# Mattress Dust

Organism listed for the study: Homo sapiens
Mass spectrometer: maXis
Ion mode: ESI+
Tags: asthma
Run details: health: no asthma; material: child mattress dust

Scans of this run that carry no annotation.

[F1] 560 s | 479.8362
133.087		100
144.079		47
166.091		41
177.112		68
221.141		40
333.193		70
377.217		48
437.236		61

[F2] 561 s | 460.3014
133.084		6
177.110		7
333.192		4
377.214		2
421.238		2
457.291		8
457.351		3
457.795		3
460.301		100

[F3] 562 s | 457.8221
133.088		100
144.077		51
166.091		65
177.117		63
333.185		63
377.211		36
413.285		44
419.226		41
427.303		42
437.234		48

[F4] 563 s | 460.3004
133.089		8
457.356		18
460.298		100

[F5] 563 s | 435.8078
133.086		58
144.079		100
177.112		73
233.070		89
277.092		85
377.211		58
413.273		82

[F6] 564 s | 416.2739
325.310		100
326.312		39
413.766		23
416.273		98

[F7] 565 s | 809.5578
809.555		100

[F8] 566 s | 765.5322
765.532		100

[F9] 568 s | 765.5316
765.533		100

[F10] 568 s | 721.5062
652.323		1
721.507		100

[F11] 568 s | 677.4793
675.438		3
677.481		100

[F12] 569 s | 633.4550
633.455		100

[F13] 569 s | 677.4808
677.481		100

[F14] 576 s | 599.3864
166.088		5
177.110		5
599.387		100

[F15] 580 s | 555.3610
133.089		9
144.076		6
166.092		7
555.360		100

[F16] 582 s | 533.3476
133.088		11
144.077		4
166.093		9
333.189		4
421.236		4
530.342		4
531.387		5
533.346		100

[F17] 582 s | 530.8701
133.088		100
144.076		47
166.093		38
377.210		32
525.287		41

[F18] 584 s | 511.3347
133.086		3
144.078		3
289.166		4
333.187		5
421.241		4
508.328		6
508.831		3
511.335		100

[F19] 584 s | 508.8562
133.086		100
144.077		94
166.086		38
177.112		84
195.125		34
333.193		58
375.198		39
481.258		47

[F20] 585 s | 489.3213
133.089		5
166.090		4
177.116		3
289.168		2
333.188		3
377.213		5
437.232		2
481.256		4
486.310		6
487.362		9
489.320		100

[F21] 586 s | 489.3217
133.087		7
144.076		6
177.112		6
221.137		3
289.165		5
377.212		5
419.231		3
443.297		4
486.818		4
487.356		4
489.320		100

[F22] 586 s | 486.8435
133.086		100
144.077		59
166.092		23
177.114		70
287.139		26
377.209		38
481.259		41

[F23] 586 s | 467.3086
133.088		5
144.078		4
166.091		3
177.109		5
270.314		4
298.344		4
377.206		5
411.211		4
421.239		3
437.229		5
467.308		100

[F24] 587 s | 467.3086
133.087		8
166.090		5
177.112		6
214.254		5
221.138		4
298.346		4
333.191		5
377.212		5
464.297		4
465.326		5
467.308		100

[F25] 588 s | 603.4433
603.444		100

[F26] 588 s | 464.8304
133.087		71
144.078		80
177.114		100
333.189		54
377.217		50
419.241		45

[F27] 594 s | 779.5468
779.547		100

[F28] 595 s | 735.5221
735.522		100

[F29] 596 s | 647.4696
647.469		100

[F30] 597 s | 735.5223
735.522		100

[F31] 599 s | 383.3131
109.100		4
324.364		4
338.379		20
350.377		13
368.387		41
383.312		100

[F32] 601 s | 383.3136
338.376		20
350.377		13
368.388		40
383.313		100

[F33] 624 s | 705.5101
703.476		4
705.512		100

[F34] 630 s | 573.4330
573.434		100

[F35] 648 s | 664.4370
133.088		7
166.090		8
177.115		6
664.434		100

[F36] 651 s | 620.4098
133.090		9
177.112		6
613.339		5
620.410		100

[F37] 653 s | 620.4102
133.089		8
144.078		5
620.410		100

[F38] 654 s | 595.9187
133.087		86
144.078		67
166.088		71
333.183		81
377.210		100

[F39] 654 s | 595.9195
133.086		48
144.077		60
166.091		96
177.114		100
377.214		63

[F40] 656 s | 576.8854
133.087		11
144.078		8
377.221		8
569.299		8
576.885		100

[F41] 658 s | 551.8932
133.088		100
144.078		49
177.113		47
221.134		52
289.161		30
377.212		56
513.385		55

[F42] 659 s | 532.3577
144.077		5
177.113		8
377.218		6
525.301		6
532.357		100

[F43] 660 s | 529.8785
133.085		100
144.075		64
177.113		76
333.182		41
378.216		38
525.292		60
527.399		39

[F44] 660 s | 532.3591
133.086		8
144.078		7
177.114		7
377.214		6
481.266		5
525.302		6
529.407		4
532.357		100

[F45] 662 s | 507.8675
166.091		56
177.113		100
221.137		36
377.211		38

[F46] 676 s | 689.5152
335.217		4
689.514		100

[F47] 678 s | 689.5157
687.509		1
689.517		100

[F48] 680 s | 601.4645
601.464		100

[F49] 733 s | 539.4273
537.615		5
539.426		100
